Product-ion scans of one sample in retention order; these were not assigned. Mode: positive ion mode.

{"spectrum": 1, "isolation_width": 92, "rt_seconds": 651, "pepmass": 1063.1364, "x": [1014.377,983.546,941.443,931.369,926.571,911.767,907.518,901.622,900.446,892.465,884.443,883.415,853.369,852.438,836.563,824.558,777.562,777.437,767.585,749.505,717.658,441.815], "ab": [519,681,999,464,462,459,588,587,586,648,517,516,476,444,440,468,484,817,661,594,436,593]}

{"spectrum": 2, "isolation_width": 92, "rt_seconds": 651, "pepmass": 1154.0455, "x": [1060.335,1029.444,1026.521,1024.551,1005.531,998.352,989.497,971.331,961.508,953.456,938.369,932.433,922.463,912.429,906.342,897.554,870.475,870.372,869.578,846.552,845.369,787.311], "ab": [665,582,654,726,647,502,999,495,844,525,556,485,517,617,478,612,602,803,535,594,528,477]}

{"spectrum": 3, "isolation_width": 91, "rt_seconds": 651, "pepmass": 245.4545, "x": [281.047,279.156,273.950,271.953,269.956,267.060,239.087,230.885,223.986,223.061,217.103,214.913,208.942,207.029,205.083,202.213,190.937,182.958,155.000,149.020,141.955,137.961], "ab": [225,285,229,943,999,136,183,168,400,414,208,179,158,143,154,543,149,342,112,245,135,130]}

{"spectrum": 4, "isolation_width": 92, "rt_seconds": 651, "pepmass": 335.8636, "x": [371.097,360.884,358.887,355.067,354.932,341.897,313.901,308.086,302.140,301.282,301.138,300.872,299.076,299.058,298.079,297.079,283.046,282.049,281.048,276.885,272.875,258.859], "ab": [100,123,93,89,67,100,199,123,72,190,500,140,109,156,165,673,166,320,999,72,114,138]}

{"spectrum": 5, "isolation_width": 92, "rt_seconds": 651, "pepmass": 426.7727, "x": [467.797,450.787,449.786,447.791,447.287,446.800,445.793,443.800,441.796,441.290,417.796,413.805,404.790,400.752,399.349,393.297,385.806,375.788,372.800,371.796,369.810,367.799], "ab": [246,288,999,275,181,212,512,309,635,190,263,276,379,181,184,241,194,187,210,667,235,190]}

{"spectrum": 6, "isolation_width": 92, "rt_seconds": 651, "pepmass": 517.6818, "x": [486.819,482.823,467.801,463.803,460.806,459.809,450.788,449.788,447.792,446.794,445.792,443.798,442.802,441.798,439.803,413.802,404.792,373.791,372.794,371.790,369.794,359.794], "ab": [132,140,58,160,80,182,102,439,208,319,999,338,421,984,164,78,208,59,140,389,70,79]}

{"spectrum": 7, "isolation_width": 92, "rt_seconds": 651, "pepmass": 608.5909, "x": [821.396,798.377,568.778,562.724,546.684,528.746,526.729,517.754,515.707,513.726,513.705,508.653,499.189,495.722,482.246,474.696,470.720,459.806,442.793,441.798,404.779,355.066], "ab": [566,534,532,611,562,849,690,508,507,564,661,503,556,535,528,561,726,516,542,614,553,999]}

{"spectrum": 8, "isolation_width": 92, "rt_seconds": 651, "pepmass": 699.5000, "x": [690.165,674.698,643.708,642.619,638.718,616.663,615.714,598.661,594.599,593.674,586.631,576.712,572.739,567.676,557.733,555.711,554.736,550.753,533.719,486.704,474.652,456.712], "ab": [641,456,545,495,543,582,484,645,476,999,567,985,514,558,484,828,598,641,541,517,510,500]}

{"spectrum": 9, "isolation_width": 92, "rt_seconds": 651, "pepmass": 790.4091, "x": [733.529,726.615,708.615,706.554,691.621,689.619,688.661,676.620,676.523,668.619,666.596,662.558,656.677,647.658,636.526,609.642,601.709,600.580,592.651,590.637,584.722,557.664], "ab": [658,999,715,781,605,604,805,599,665,925,594,592,884,618,871,599,752,939,809,621,680,664]}

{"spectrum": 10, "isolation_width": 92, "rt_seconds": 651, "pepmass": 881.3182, "x": [922.037,788.444,779.466,778.591,771.538,758.579,754.568,754.512,750.607,732.558,721.535,716.581,710.580,708.513,701.026,696.523,687.633,666.660,664.667,650.651,646.571,633.612], "ab": [623,629,417,417,622,462,513,615,562,556,501,999,448,745,469,492,685,675,433,428,451,423]}

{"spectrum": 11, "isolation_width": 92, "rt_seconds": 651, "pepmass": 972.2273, "x": [908.594,881.453,876.560,872.456,867.544,860.539,857.390,854.429,822.489,792.604,789.575,787.614,784.603,780.579,765.441,759.534,756.485,751.602,733.497,731.543,702.679,681.575], "ab": [451,444,443,505,755,439,563,999,490,451,480,450,419,478,532,706,529,439,579,433,453,446]}

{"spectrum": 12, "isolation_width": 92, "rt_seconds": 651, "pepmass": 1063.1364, "x": [1014.525,928.374,924.644,909.456,903.458,900.410,898.614,896.491,892.425,888.462,886.380,881.561,869.434,865.432,849.593,841.517,840.481,824.478,820.531,805.032,757.609,739.549], "ab": [643,410,478,677,539,539,471,873,536,535,468,999,529,792,850,456,520,419,514,446,679,610]}

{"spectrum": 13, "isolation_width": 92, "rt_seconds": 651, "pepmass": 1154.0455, "x": [1080.540,1031.429,1014.493,1010.409,984.436,961.413,960.315,949.373,944.463,942.496,942.436,932.441,927.454,914.424,900.527,887.523,835.529,834.431,826.487,824.536,785.458,780.610], "ab": [449,439,580,507,500,706,494,561,420,420,420,626,486,999,547,747,889,461,655,719,511,477]}

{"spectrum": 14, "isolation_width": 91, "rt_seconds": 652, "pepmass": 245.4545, "x": [281.047,279.155,273.953,273.163,271.952,269.955,239.086,230.886,223.985,223.061,217.102,215.121,214.914,208.941,207.030,205.083,202.214,190.935,182.959,149.020,141.955,137.960], "ab": [181,339,166,124,882,999,193,123,325,384,214,129,190,120,127,162,257,132,381,247,134,130]}

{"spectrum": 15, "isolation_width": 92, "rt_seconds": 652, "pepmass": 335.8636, "x": [371.310,371.097,362.885,360.886,358.882,355.065,333.199,313.901,308.085,302.139,301.284,301.137,300.871,299.068,298.077,297.079,295.889,283.044,282.048,281.047,272.874,258.860], "ab": [89,108,70,137,110,94,73,233,131,88,90,592,144,245,210,661,73,167,257,999,144,123]}

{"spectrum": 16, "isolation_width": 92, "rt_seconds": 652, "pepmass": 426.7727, "x": [451.803,449.787,447.800,445.793,445.118,443.794,441.793,439.809,433.821,430.887,429.081,425.214,421.327,417.797,413.799,404.788,403.788,399.339,371.792,366.804,347.813,255.192], "ab": [156,999,307,660,190,201,560,198,156,163,186,162,204,174,194,334,166,220,627,208,185,155]}

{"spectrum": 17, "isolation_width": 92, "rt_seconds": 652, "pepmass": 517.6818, "x": [486.823,483.820,482.822,467.800,463.806,460.808,459.810,458.829,450.787,449.788,447.792,446.794,445.793,444.800,443.797,442.800,441.798,439.803,413.801,404.789,372.790,371.791], "ab": [142,79,173,88,138,58,126,53,101,479,174,339,903,60,304,334,999,128,64,163,65,260]}

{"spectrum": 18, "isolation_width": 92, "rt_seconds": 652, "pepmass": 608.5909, "x": [588.772,576.932,551.854,538.683,533.644,531.670,530.729,526.637,521.732,515.693,513.821,502.660,491.223,485.729,484.727,482.761,480.711,476.685,462.707,442.809,356.062,355.073], "ab": [547,736,473,580,502,465,483,925,497,531,457,741,572,639,479,619,495,458,503,458,471,999]}

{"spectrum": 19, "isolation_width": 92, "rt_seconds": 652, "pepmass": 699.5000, "x": [668.562,630.591,628.606,616.752,614.722,610.643,608.633,607.733,600.669,596.792,595.632,592.694,592.639,591.612,586.784,571.700,563.706,560.709,528.645,524.773,523.635,214.914], "ab": [650,695,977,999,561,715,744,558,647,583,614,551,887,612,548,721,657,715,549,576,661,682]}

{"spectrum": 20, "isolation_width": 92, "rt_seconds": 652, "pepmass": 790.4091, "x": [991.380,752.654,729.623,717.480,696.528,679.534,677.547,671.561,665.635,661.664,658.628,651.605,639.687,636.629,632.587,626.087,625.683,614.698,597.624,593.663,569.813,566.687], "ab": [545,611,601,530,718,999,643,577,574,699,635,631,688,811,684,557,557,828,604,874,531,589]}

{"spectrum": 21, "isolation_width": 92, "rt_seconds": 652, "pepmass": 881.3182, "x": [922.023,796.543,789.598,781.590,774.603,760.562,758.500,737.561,725.662,720.521,712.539,709.542,706.607,699.547,686.575,684.676,683.614,677.203,653.550,623.631,600.702,558.615], "ab": [816,999,549,751,476,606,538,961,526,524,521,520,876,710,512,575,830,572,561,640,479,519]}

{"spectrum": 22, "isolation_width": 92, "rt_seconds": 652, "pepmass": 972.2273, "x": [916.438,891.641,875.578,849.677,835.769,830.768,819.979,801.457,792.537,788.446,776.508,767.584,753.548,745.627,745.575,730.511,710.408,708.604,705.568,700.594,690.701,644.675], "ab": [739,729,883,791,628,939,583,999,688,572,681,677,671,667,704,734,868,939,649,719,571,620]}

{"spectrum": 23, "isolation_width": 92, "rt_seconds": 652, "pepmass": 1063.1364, "x": [950.406,939.481,923.407,918.650,916.402,911.543,902.485,900.476,895.552,890.400,882.469,875.443,865.513,856.439,838.001,828.560,826.911,815.387,791.513,780.636,774.881,752.609], "ab": [624,999,410,511,408,950,540,506,605,872,467,499,463,395,586,647,582,514,569,628,563,493]}

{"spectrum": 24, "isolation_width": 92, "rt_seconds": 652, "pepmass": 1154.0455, "x": [1138.590,1048.401,1029.309,1017.399,995.497,965.609,963.439,961.411,951.655,941.445,927.534,922.321,915.445,899.532,896.504,868.814,859.428,852.438,851.532,837.335,802.520,756.540], "ab": [563,405,937,499,526,583,453,517,386,384,572,380,379,563,999,553,642,426,426,422,532,459]}

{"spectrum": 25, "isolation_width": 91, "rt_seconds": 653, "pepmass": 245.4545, "x": [281.046,279.157,275.887,273.951,273.164,271.954,269.956,239.088,230.885,223.984,223.061,217.103,214.915,208.941,207.029,205.081,190.934,182.959,155.000,149.020,141.955,137.962], "ab": [228,238,126,233,110,947,999,196,158,302,383,206,192,128,155,161,138,465,129,277,152,132]}

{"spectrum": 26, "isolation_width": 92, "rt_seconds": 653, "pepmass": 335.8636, "x": [371.098,360.883,358.890,355.063,354.929,341.897,335.217,333.204,313.902,308.087,302.139,301.880,301.138,300.873,299.068,298.081,297.079,283.045,282.049,281.047,272.876,258.860], "ab": [82,121,83,103,72,89,97,87,205,131,79,70,603,136,194,188,586,140,242,999,132,121]}

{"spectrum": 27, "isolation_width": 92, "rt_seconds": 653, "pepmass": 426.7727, "x": [459.819,449.786,447.794,447.291,446.794,445.788,445.123,443.798,442.801,441.795,430.890,429.085,413.805,405.791,404.792,399.343,398.759,392.807,375.789,371.789,320.916,318.794], "ab": [207,999,281,154,209,514,184,255,297,684,155,161,242,187,341,182,158,154,220,396,183,180]}

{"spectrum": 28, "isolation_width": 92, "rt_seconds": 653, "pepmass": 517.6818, "x": [486.818,483.823,482.822,467.794,463.807,460.813,459.808,450.788,449.787,447.792,446.792,445.791,444.799,443.796,442.798,441.797,439.801,404.789,372.793,371.792,369.796,359.795], "ab": [117,53,145,70,136,73,168,92,401,185,253,999,63,325,383,969,133,186,78,363,62,54]}

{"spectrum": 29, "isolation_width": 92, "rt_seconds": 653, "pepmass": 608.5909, "x": [582.648,563.777,562.721,560.721,558.721,554.633,553.651,550.720,549.720,546.754,535.771,530.673,515.739,502.214,496.689,489.700,484.727,479.706,476.707,460.826,458.752,355.061], "ab": [692,590,612,770,678,585,540,673,941,648,797,617,564,707,874,783,716,607,543,616,594,999]}

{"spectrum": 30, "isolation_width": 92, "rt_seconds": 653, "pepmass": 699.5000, "x": [1008.460,686.640,684.650,656.674,643.600,639.583,615.679,611.656,603.651,603.608,602.663,599.643,586.270,584.617,568.645,566.723,556.634,554.725,480.739,479.754,350.882,341.020], "ab": [587,646,645,821,751,624,734,732,970,636,999,936,597,716,677,822,785,697,676,648,785,774]}

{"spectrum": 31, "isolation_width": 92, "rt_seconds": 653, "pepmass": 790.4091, "x": [730.906,729.587,715.584,712.550,696.512,687.669,684.599,677.079,666.610,653.703,652.648,641.609,640.668,639.562,620.600,616.749,616.548,608.677,602.581,601.654,594.660,578.706], "ab": [787,944,779,777,999,993,952,682,677,670,744,664,811,737,943,723,651,646,858,714,710,736]}

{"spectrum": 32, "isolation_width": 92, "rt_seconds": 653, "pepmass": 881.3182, "x": [838.478,823.628,816.574,808.535,797.408,794.571,767.576,760.500,747.631,745.722,729.623,729.548,726.601,722.624,712.569,708.597,705.545,679.556,671.835,670.562,661.638,602.703], "ab": [490,485,999,513,478,572,469,467,555,493,457,487,486,485,873,570,479,529,526,467,609,498]}

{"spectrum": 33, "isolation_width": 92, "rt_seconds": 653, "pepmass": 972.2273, "x": [1167.614,862.529,847.464,843.440,829.472,817.502,792.446,789.591,788.676,778.600,758.569,756.508,754.522,753.536,751.610,732.343,729.551,719.658,693.537,689.680,663.606,662.281], "ab": [434,597,739,959,585,690,429,500,999,496,560,524,663,419,488,481,480,614,535,700,720,490]}

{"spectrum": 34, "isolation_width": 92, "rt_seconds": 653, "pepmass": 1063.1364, "x": [1135.477,944.450,943.426,901.516,884.565,881.470,867.463,863.497,845.487,842.472,839.432,828.648,825.419,824.479,823.664,822.491,821.571,777.522,769.488,760.712,759.478,737.533], "ab": [459,604,999,363,427,404,535,400,418,329,351,610,521,434,391,477,347,527,315,438,417,329]}

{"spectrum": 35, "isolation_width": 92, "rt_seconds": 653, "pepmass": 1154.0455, "x": [1068.361,1055.693,1015.394,1004.452,973.472,955.509,954.558,942.569,916.503,911.507,899.988,890.359,887.536,882.363,879.420,862.463,856.536,852.610,852.462,821.453,809.345,796.540], "ab": [441,585,502,999,527,487,487,484,614,544,507,538,537,468,501,529,593,592,526,581,512,636]}

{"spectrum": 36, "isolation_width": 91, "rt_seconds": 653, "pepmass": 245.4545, "x": [281.048,279.156,275.886,273.950,271.953,269.955,267.059,241.882,239.085,230.888,223.986,223.059,217.104,214.916,208.942,207.028,205.081,190.936,182.958,149.020,141.956,137.961], "ab": [163,190,143,187,808,999,103,104,145,100,306,360,168,190,122,147,140,139,332,224,112,101]}

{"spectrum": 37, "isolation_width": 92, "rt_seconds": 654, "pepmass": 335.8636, "x": [371.097,360.886,358.889,355.068,341.895,335.212,313.902,308.086,302.145,301.137,300.869,300.060,299.074,299.057,298.079,297.079,295.888,283.047,282.047,281.048,272.874,258.861], "ab": [130,131,91,123,77,85,178,103,92,562,127,72,149,93,227,725,66,172,308,999,112,104]}

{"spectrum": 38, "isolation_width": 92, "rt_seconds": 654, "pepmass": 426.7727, "x": [453.779,450.785,449.787,447.793,447.288,446.801,445.792,443.793,442.800,441.798,439.803,430.881,421.322,417.792,413.806,408.787,404.787,399.347,385.805,373.796,372.799,371.794], "ab": [196,245,999,274,224,188,689,335,318,636,196,211,218,204,265,205,367,210,212,186,226,506]}

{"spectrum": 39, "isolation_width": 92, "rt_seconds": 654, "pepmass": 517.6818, "x": [486.820,483.823,482.822,463.801,461.811,459.809,450.788,449.785,447.792,446.794,445.793,444.801,443.797,442.798,441.798,439.802,413.806,404.788,372.796,371.791,369.797,359.792], "ab": [129,59,146,167,73,185,93,452,197,319,999,86,307,353,963,129,67,169,79,327,58,61]}

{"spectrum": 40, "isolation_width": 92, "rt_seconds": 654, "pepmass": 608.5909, "x": [615.134,598.713,563.158,556.630,555.716,553.699,544.748,535.747,535.639,531.735,516.755,506.699,487.702,484.736,478.696,476.801,468.722,452.725,442.797,408.781,355.065,214.915], "ab": [485,552,500,532,514,584,649,609,522,572,547,474,565,927,641,476,456,912,459,547,999,461]}

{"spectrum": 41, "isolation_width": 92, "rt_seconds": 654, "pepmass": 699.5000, "x": [668.638,660.660,638.657,637.604,632.612,624.542,615.684,614.662,614.607,611.684,610.587,598.562,593.693,593.642,591.686,572.621,565.647,552.668,544.728,539.805,536.664,459.718], "ab": [617,981,844,783,720,626,859,858,946,649,707,642,756,698,870,999,936,841,668,610,746,614]}

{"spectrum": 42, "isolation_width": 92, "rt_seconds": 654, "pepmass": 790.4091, "x": [762.534,727.637,697.599,682.596,682.533,677.640,672.673,672.558,665.565,657.529,646.637,644.612,644.539,638.625,634.609,626.652,625.714,616.654,602.642,595.643,588.627,583.571], "ab": [497,437,427,564,517,445,513,536,418,415,411,639,457,704,408,540,405,536,441,680,589,999]}

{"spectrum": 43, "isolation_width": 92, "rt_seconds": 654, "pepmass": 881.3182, "x": [922.005,866.548,824.707,773.620,768.539,765.550,758.473,757.624,742.566,728.633,718.509,712.573,710.596,703.649,697.571,685.037,680.553,638.585,633.696,595.600,549.765,441.800], "ab": [833,514,538,590,553,621,550,515,748,674,736,999,532,926,593,653,520,504,565,609,526,682]}

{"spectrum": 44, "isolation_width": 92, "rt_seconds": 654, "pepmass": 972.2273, "x": [872.556,856.506,822.615,814.639,805.498,793.660,789.612,786.617,785.531,769.569,766.587,764.674,760.511,737.466,731.513,703.621,701.657,698.634,694.648,679.727,667.514,628.618], "ab": [528,523,513,656,544,648,574,717,644,709,566,565,528,624,622,745,677,540,606,999,528,577]}

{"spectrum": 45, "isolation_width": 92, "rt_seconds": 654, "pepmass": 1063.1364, "x": [960.546,935.583,929.438,914.439,907.430,906.402,905.470,903.424,891.325,885.405,877.554,873.640,873.536,872.424,849.018,836.542,831.430,807.510,801.634,796.448,794.632,789.478], "ab": [600,593,709,703,778,700,621,582,771,999,574,534,763,572,527,560,521,587,585,802,582,580]}

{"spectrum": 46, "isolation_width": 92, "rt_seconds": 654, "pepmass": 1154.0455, "x": [1089.454,1073.452,1055.450,1017.260,1012.504,975.431,957.267,947.565,945.489,933.559,931.509,929.539,925.567,925.432,919.450,914.411,911.422,910.544,890.381,852.598,825.389,822.732], "ab": [648,482,478,782,702,689,531,604,528,599,449,673,559,448,892,667,592,999,512,537,493,633]}

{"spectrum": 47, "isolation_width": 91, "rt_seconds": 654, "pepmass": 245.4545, "x": [281.048,279.156,273.951,271.953,269.955,267.060,241.880,240.910,239.085,238.912,230.886,223.986,223.059,217.102,214.914,208.942,207.028,205.081,190.935,182.958,149.020,137.961], "ab": [206,251,194,848,999,120,117,128,203,123,163,373,399,203,222,118,172,166,146,361,245,131]}

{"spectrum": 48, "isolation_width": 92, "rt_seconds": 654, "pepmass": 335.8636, "x": [371.311,371.096,362.884,360.888,358.886,355.065,335.218,313.902,308.086,302.145,301.136,301.062,300.872,299.068,298.079,297.079,283.044,282.049,281.047,272.872,258.863,254.866], "ab": [79,122,78,128,102,99,77,208,132,76,563,67,103,262,217,689,185,255,999,93,90,61]}

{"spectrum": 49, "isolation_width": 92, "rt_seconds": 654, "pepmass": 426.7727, "x": [467.794,450.790,449.785,447.796,447.287,445.792,443.796,442.796,441.797,430.887,421.328,417.791,413.260,408.783,404.792,399.344,375.788,372.796,371.793,367.796,359.795,341.014], "ab": [259,186,999,204,130,656,182,213,473,163,175,135,146,171,278,158,130,187,301,194,164,133]}

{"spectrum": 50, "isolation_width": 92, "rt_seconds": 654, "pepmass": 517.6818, "x": [486.819,483.826,482.825,467.796,463.800,460.810,459.807,450.787,449.785,447.793,446.796,445.795,443.799,442.800,441.797,439.799,413.806,404.792,372.791,371.792,369.797,367.802], "ab": [107,71,127,62,141,73,138,89,454,204,281,999,308,396,996,129,70,184,69,365,61,70]}

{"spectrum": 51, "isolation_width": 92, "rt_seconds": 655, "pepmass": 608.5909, "x": [610.186,585.724,573.681,571.718,570.629,562.728,558.641,550.760,539.731,526.741,507.712,499.689,492.756,485.738,476.710,475.710,473.731,471.710,441.803,357.061,356.063,355.065], "ab": [372,447,426,442,490,390,437,401,461,597,478,474,425,362,388,403,417,416,431,608,503,999]}

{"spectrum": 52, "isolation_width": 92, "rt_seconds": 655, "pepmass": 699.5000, "x": [679.659,664.585,641.781,639.662,638.686,632.606,628.610,623.648,616.621,607.634,602.648,598.672,597.661,595.658,591.616,590.638,584.670,584.610,584.509,575.603,565.649,546.619], "ab": [609,662,710,827,767,763,644,845,696,633,573,657,999,741,681,567,564,790,593,784,722,655]}

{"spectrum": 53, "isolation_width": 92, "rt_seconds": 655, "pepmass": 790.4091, "x": [754.582,724.648,711.600,699.635,696.416,692.541,689.621,685.801,683.667,675.612,675.547,670.650,664.635,664.566,662.637,652.682,651.730,641.560,640.592,636.649,627.571,592.726], "ab": [474,580,460,411,410,545,453,407,429,493,403,402,712,400,999,463,506,437,393,435,389,504]}

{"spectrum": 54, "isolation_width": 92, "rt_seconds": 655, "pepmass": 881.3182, "x": [922.022,836.613,822.567,792.530,783.542,779.649,774.518,738.430,728.632,726.676,721.603,714.593,707.599,707.520,705.644,702.585,698.636,688.540,674.617,654.555,632.627,614.552], "ab": [906,893,472,579,576,460,516,448,611,999,498,440,438,493,438,655,653,459,508,474,466,459]}

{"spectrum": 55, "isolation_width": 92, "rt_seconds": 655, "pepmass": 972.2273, "x": [890.435,870.591,838.480,823.495,818.538,815.511,803.456,799.560,796.515,793.600,792.671,792.513,790.593,771.535,756.636,753.478,738.654,733.581,690.524,688.518,667.656,638.579], "ab": [573,567,556,999,550,617,680,611,745,879,541,608,641,700,594,527,783,585,694,567,931,546]}

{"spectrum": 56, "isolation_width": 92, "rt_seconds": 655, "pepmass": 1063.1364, "x": [1074.556,965.471,941.456,939.464,920.432,894.455,879.315,876.570,876.441,857.527,857.371,856.570,830.483,821.610,798.492,786.662,774.393,760.458,749.457,737.639,709.584,583.299], "ab": [668,591,583,999,989,650,846,603,643,557,875,557,939,545,921,762,680,749,781,664,940,590]}

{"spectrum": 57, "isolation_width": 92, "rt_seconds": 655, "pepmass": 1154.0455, "x": [1053.420,1052.675,1040.467,987.436,958.428,952.562,943.529,939.573,933.451,929.037,927.450,919.465,912.492,907.457,903.592,859.420,856.489,850.346,845.426,797.605,781.475,500.267], "ab": [745,851,634,927,913,607,805,553,751,999,699,895,594,691,788,720,576,574,715,556,824,806]}

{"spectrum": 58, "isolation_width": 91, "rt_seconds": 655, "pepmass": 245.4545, "x": [281.045,279.156,275.885,273.953,271.953,269.954,267.059,239.086,230.885,223.986,223.061,221.149,217.103,214.912,208.940,207.030,205.082,190.936,182.959,149.020,141.955,137.961], "ab": [195,353,117,188,766,999,115,232,129,321,340,129,229,240,128,156,131,124,433,284,135,134]}

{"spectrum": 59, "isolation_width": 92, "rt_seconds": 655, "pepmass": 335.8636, "x": [371.097,360.881,358.887,355.064,354.924,335.215,333.203,313.902,308.086,302.141,301.138,300.869,300.066,299.065,298.081,297.078,283.045,282.049,281.047,272.876,258.861,254.863], "ab": [105,118,86,128,78,87,82,173,105,94,480,126,72,228,220,631,144,289,999,88,126,66]}

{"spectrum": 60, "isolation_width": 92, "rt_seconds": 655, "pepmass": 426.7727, "x": [467.790,450.780,449.787,447.789,446.792,445.793,445.115,443.798,442.795,441.796,432.878,430.886,421.323,417.803,404.786,399.345,393.289,388.276,376.826,373.793,371.795,359.794], "ab": [216,175,999,384,192,626,232,171,188,429,163,160,181,197,528,193,260,174,174,195,455,220]}

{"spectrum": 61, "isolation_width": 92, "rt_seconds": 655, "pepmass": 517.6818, "x": [486.816,482.824,467.807,463.802,460.814,459.812,450.780,449.788,447.792,446.794,445.791,444.798,443.797,442.798,441.797,439.800,417.797,404.791,372.794,371.792,369.797,359.792], "ab": [203,138,67,121,66,146,107,442,187,295,999,69,270,363,919,124,59,182,76,294,61,57]}

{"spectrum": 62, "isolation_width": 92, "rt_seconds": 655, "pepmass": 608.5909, "x": [615.154,551.635,545.710,540.665,524.682,517.732,513.709,513.637,499.743,489.681,483.722,482.716,480.804,480.739,467.696,449.793,445.807,442.802,441.793,404.786,355.066,214.914], "ab": [418,412,378,439,402,369,428,382,588,418,504,400,414,769,438,415,399,625,680,367,999,365]}

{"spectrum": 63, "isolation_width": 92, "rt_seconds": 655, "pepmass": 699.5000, "x": [629.714,620.543,611.683,605.656,602.694,601.657,595.661,590.655,590.584,579.628,578.748,578.639,565.638,558.629,552.724,543.743,528.661,526.740,488.651,486.732,486.688,341.017], "ab": [592,587,769,659,868,999,576,651,573,671,644,696,637,608,605,750,567,713,663,567,567,633]}

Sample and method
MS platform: TripleTOF 6600
